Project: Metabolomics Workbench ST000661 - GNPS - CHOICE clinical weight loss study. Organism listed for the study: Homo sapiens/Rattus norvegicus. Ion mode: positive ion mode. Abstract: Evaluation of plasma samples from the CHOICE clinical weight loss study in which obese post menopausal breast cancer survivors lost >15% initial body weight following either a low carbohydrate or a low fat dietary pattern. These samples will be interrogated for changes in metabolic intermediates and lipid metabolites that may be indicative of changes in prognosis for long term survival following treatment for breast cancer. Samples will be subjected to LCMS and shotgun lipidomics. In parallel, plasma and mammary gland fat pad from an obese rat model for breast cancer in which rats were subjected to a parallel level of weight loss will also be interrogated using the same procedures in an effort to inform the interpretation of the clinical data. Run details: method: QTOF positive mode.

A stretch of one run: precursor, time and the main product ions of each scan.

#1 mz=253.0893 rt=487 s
{"peak_list": [[59.064,44],[88.937,4],[116.969,78],[134.979,6],[195.036,100],[253.088,9]]}

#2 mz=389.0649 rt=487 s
{"peak_list": [[116.969,33],[134.979,5],[195.036,100],[371.056,17],[389.067,5]]}

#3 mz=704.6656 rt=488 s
{"peak_list": [[59.062,12],[59.072,2],[184.074,6],[185.078,1],[702.420,6],[704.668,100]]}

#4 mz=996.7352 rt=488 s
{"peak_list": [[184.072,9],[304.033,3],[801.691,8],[802.676,65],[833.554,17],[833.607,3],[936.643,33],[936.690,15],[996.725,100]]}

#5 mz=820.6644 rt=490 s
{"peak_list": [[124.997,1],[184.075,13],[184.097,1],[185.077,6],[185.093,1],[186.079,6],[187.090,2],[637.634,3],[761.612,1],[761.636,1],[762.580,5],[802.705,3],[802.723,2],[820.665,100]]}

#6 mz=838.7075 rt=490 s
{"peak_list": [[654.615,7],[655.620,47],[778.611,9],[779.612,100]]}

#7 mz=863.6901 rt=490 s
{"peak_list": [[184.072,1],[654.624,3],[655.617,18],[680.633,14],[777.161,1],[778.610,3],[779.612,18],[804.621,27],[804.682,2],[837.668,1],[838.670,8],[838.697,3],[838.731,2],[863.699,100]]}

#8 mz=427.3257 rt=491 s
{"peak_list": [[93.073,5],[118.914,5],[136.933,3],[146.874,3],[162.948,13],[185.123,8],[222.023,7],[232.983,5],[264.266,17],[340.908,2],[418.323,28],[418.347,12],[427.328,100]]}

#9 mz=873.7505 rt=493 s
{"peak_list": [[184.074,19],[814.574,4],[815.699,100],[873.756,9]]}

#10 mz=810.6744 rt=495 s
{"peak_list": [[184.074,34],[252.268,1],[264.269,10],[339.291,2],[361.276,2],[362.280,2],[449.359,1],[472.355,2],[618.621,4],[627.588,2],[630.618,20],[632.633,5],[648.627,6],[669.612,4],[751.523,1],[751.579,2],[810.676,100]]}

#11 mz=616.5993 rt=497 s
{"peak_list": [[236.234,1],[238.253,1],[250.252,24],[252.268,1],[262.253,29],[264.272,5],[268.263,5],[280.262,3],[586.588,3],[598.596,16],[614.632,2],[616.603,100]]}

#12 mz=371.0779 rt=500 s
{"peak_list": [[116.969,51],[118.985,3],[134.979,6],[184.853,3],[195.036,100],[267.001,6],[268.951,11],[295.000,3],[310.996,12],[329.008,29],[353.041,6],[355.069,8]]}

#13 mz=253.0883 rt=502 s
{"peak_list": [[59.065,44],[114.951,4],[116.969,81],[134.979,7],[195.036,100],[253.089,10]]}

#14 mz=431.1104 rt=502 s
{"peak_list": [[116.969,18],[195.036,62],[237.084,100],[431.111,6]]}

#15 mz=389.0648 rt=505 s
{"peak_list": [[116.969,32],[134.979,5],[195.037,100],[371.054,18],[389.065,5]]}

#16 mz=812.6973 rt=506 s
{"peak_list": [[184.074,48],[185.076,5],[264.269,21],[614.625,12],[627.534,5],[632.632,44],[650.644,6],[671.633,19],[752.600,5],[794.686,100]]}

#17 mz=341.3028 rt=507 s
{"peak_list": [[57.036,4],[57.074,4],[341.306,100]]}

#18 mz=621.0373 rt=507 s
{"peak_list": [[232.982,10],[323.885,6],[324.910,12],[340.905,5],[342.926,5],[427.012,100],[427.481,3],[445.022,7],[473.004,4],[603.029,52],[621.045,90]]}

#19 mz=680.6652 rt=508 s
{"peak_list": [[59.064,17],[59.084,1],[236.237,1],[264.270,1],[383.339,1],[495.265,2],[551.326,1],[604.602,3],[622.615,2],[644.635,1],[663.453,5],[670.612,14],[670.649,1],[680.665,100]]}

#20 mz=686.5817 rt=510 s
{"peak_list": [[635.400,3],[644.594,15],[644.655,1],[686.585,100]]}

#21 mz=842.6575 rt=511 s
{"peak_list": [[116.969,7],[184.073,15],[195.036,100],[655.623,5],[842.659,72]]}

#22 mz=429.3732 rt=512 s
{"peak_list": [[116.968,6],[119.089,4],[137.096,10],[149.097,3],[163.111,3],[165.090,35],[175.114,3],[177.101,6],[191.110,11],[193.022,4],[193.057,4],[195.034,13],[205.125,4],[219.139,8],[235.068,13],[235.087,8],[329.013,6],[371.051,34],[429.371,100]]}

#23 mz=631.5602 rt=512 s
{"peak_list": [[195.036,3],[250.253,9],[251.256,5],[262.252,100],[263.257,73],[264.269,27],[265.273,26],[280.263,13],[281.267,12],[282.281,5],[283.289,3],[601.614,16],[613.613,51],[629.605,6],[631.567,27]]}

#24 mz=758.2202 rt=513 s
{"peak_list": [[147.066,2],[207.031,2],[221.084,3],[267.001,1],[281.052,16],[295.101,1],[299.061,1],[326.964,2],[341.019,8],[355.070,5],[359.031,1],[415.038,5],[429.089,9],[474.999,1],[503.106,15],[741.195,1],[755.804,1],[758.222,100]]}

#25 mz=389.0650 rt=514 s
{"peak_list": [[116.969,34],[134.979,6],[195.036,100],[371.055,16],[389.067,4]]}

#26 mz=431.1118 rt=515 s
{"peak_list": [[116.968,19],[134.978,4],[195.036,66],[237.083,100],[431.112,10]]}

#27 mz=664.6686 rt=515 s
{"peak_list": [[59.065,17],[278.281,12],[279.290,19],[280.290,11],[297.294,6],[440.208,3],[552.335,8],[608.390,8],[628.631,11],[629.534,22],[646.555,6],[646.640,100],[647.559,6],[664.662,95]]}

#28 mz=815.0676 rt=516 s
{"peak_list": [[184.073,4],[324.907,5],[427.011,54],[445.025,6],[603.029,89],[621.039,100],[797.056,68],[815.070,47]]}

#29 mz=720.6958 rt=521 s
{"peak_list": [[59.064,9],[184.077,6],[347.292,2],[369.354,20],[579.532,49],[619.637,6],[720.701,100]]}

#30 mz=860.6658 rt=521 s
{"peak_list": [[165.126,2],[184.076,4],[195.039,2],[385.276,15],[476.393,3],[597.486,3],[597.506,3],[677.546,5],[801.529,3],[825.685,19],[860.662,100]]}

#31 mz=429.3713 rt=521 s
{"peak_list": [[116.969,3],[137.111,2],[149.101,4],[163.112,4],[165.090,24],[175.116,1],[189.145,1],[191.108,1],[193.020,4],[193.132,1],[195.034,12],[204.108,10],[205.126,5],[219.140,10],[235.062,13],[371.057,26],[401.346,1],[429.374,100]]}

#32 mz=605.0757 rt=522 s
{"peak_list": [[217.017,100],[411.046,89],[587.050,9]]}

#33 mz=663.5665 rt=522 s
{"peak_list": [[250.255,6],[262.259,4],[264.269,35],[278.290,4],[279.281,4],[295.193,5],[369.342,4],[439.198,23],[495.254,3],[495.270,26],[551.321,10],[607.382,29],[607.405,6],[627.628,13],[645.559,18],[645.637,100],[663.568,62]]}

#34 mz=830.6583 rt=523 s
{"peak_list": [[116.969,6],[184.073,49],[195.035,100],[618.617,5],[771.496,5]]}

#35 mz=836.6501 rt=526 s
{"peak_list": [[184.074,3],[217.019,3],[361.275,12],[378.413,1],[476.384,10],[484.283,2],[550.411,2],[642.614,18],[653.599,4],[695.635,4],[716.464,2],[777.595,7],[836.651,100]]}

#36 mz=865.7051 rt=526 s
{"peak_list": [[184.073,1],[609.432,1],[671.544,1],[671.626,1],[671.654,2],[682.623,1],[682.651,5],[724.666,1],[780.547,5],[806.638,12],[807.574,1],[862.975,1],[865.710,100]]}

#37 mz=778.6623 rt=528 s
{"peak_list": [[193.018,6],[221.047,19],[461.285,6],[473.330,33],[491.342,3],[701.570,4],[725.606,12],[731.596,4],[743.618,100],[760.641,4],[761.640,7],[778.654,87]]}

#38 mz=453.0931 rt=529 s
{"peak_list": [[217.017,32],[259.066,100],[453.094,25]]}

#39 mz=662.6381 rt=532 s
{"peak_list": [[252.263,8],[262.251,4],[262.263,2],[264.270,18],[326.305,1],[381.387,3],[644.629,34],[662.640,100]]}

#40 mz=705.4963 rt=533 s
{"peak_list": [[327.078,3],[453.218,6],[579.356,12],[672.626,31],[705.499,100]]}

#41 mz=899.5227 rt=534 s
{"peak_list": [[116.967,2],[184.070,6],[195.036,41],[705.162,2],[839.509,4],[899.526,100]]}

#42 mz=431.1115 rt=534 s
{"peak_list": [[116.969,20],[134.979,4],[195.036,72],[237.083,100],[431.111,6]]}

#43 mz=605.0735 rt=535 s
{"peak_list": [[217.018,100],[411.045,89],[587.052,8],[605.067,12]]}

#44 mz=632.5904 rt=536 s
{"peak_list": [[252.268,9],[264.269,100],[282.279,16],[368.388,3],[602.622,5],[614.622,22]]}

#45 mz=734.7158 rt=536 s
{"peak_list": [[59.065,12],[184.073,49],[264.269,39],[282.284,10],[435.341,9],[437.364,16],[437.388,8],[463.383,16],[517.424,5],[519.448,5],[547.469,6],[573.482,10],[573.505,6],[601.516,19],[609.248,6],[647.445,5],[658.689,6],[699.620,11],[716.663,6],[717.518,9],[719.074,5],[734.711,100]]}

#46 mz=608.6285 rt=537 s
{"peak_list": [[239.180,2],[268.301,36],[286.306,7],[340.359,9],[590.590,3],[590.625,35],[590.655,2],[608.634,100]]}

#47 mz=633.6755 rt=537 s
{"peak_list": [[252.269,14],[253.275,9],[264.269,100],[265.272,81],[282.280,15],[283.281,10],[603.629,13],[615.626,38]]}

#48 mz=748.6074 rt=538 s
{"peak_list": [[184.072,10],[308.299,3],[325.191,3],[432.346,18],[730.590,9],[731.565,7],[748.615,100]]}

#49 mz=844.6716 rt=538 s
{"peak_list": [[116.969,6],[184.073,26],[195.036,100],[549.500,4],[632.633,4],[784.460,5],[784.609,3],[785.591,3],[786.604,20],[827.703,5]]}

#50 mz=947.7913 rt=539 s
{"peak_list": [[59.064,2],[184.073,2],[264.270,1],[503.368,29],[865.684,1],[888.661,4],[947.793,100]]}

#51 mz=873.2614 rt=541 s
{"peak_list": [[59.064,13],[184.076,3],[665.003,6],[873.262,100]]}

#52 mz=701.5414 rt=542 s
{"peak_list": [[184.074,31],[333.201,15],[603.540,100],[613.655,20]]}

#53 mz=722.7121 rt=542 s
{"peak_list": [[59.065,12],[59.089,1],[278.282,1],[449.366,1],[451.376,1],[607.567,1],[646.653,1],[646.670,1],[664.668,2],[704.685,3],[704.711,1],[705.499,1],[720.399,1],[722.710,100]]}

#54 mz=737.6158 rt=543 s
{"peak_list": [[59.063,9],[179.006,19],[195.037,6],[431.274,23],[432.278,55],[579.539,69],[579.563,5],[594.387,8],[677.434,14],[684.568,38],[702.550,6],[702.576,100],[719.585,6],[720.504,12],[720.524,35],[720.576,15],[720.604,23]]}

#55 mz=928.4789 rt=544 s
{"peak_list": [[59.062,2],[59.071,1],[59.076,1],[184.075,4],[195.037,2],[195.050,1],[843.411,5],[870.401,3],[870.451,3],[901.448,14],[901.495,3],[928.483,100]]}

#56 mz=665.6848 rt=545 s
{"peak_list": [[264.269,17],[265.270,13],[282.278,4],[629.643,9],[647.653,100]]}

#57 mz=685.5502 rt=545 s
{"peak_list": [[264.263,2],[265.274,2],[299.195,2],[317.213,7],[369.350,2],[412.354,4],[439.368,9],[440.386,9],[467.403,2],[467.415,5],[468.413,13],[496.442,2],[685.551,100]]}

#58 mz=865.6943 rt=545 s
{"peak_list": [[184.076,1],[195.038,2],[583.429,4],[670.668,4],[671.665,10],[671.706,1],[687.634,1],[780.560,5],[780.600,1],[805.596,1],[805.624,1],[805.690,1],[806.648,4],[858.715,2],[862.914,1],[865.690,100]]}

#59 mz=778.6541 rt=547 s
{"peak_list": [[221.050,21],[237.042,5],[310.311,7],[461.283,7],[473.332,34],[491.332,5],[713.575,6],[725.612,10],[731.590,5],[743.621,100],[761.628,10],[778.661,52]]}

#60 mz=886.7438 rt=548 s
{"peak_list": [[184.074,1],[573.488,1],[575.502,3],[587.466,10],[589.482,34],[591.497,7],[599.502,17],[601.517,8],[613.484,4],[615.490,2],[804.557,1],[851.703,1],[869.723,16],[886.746,100]]}
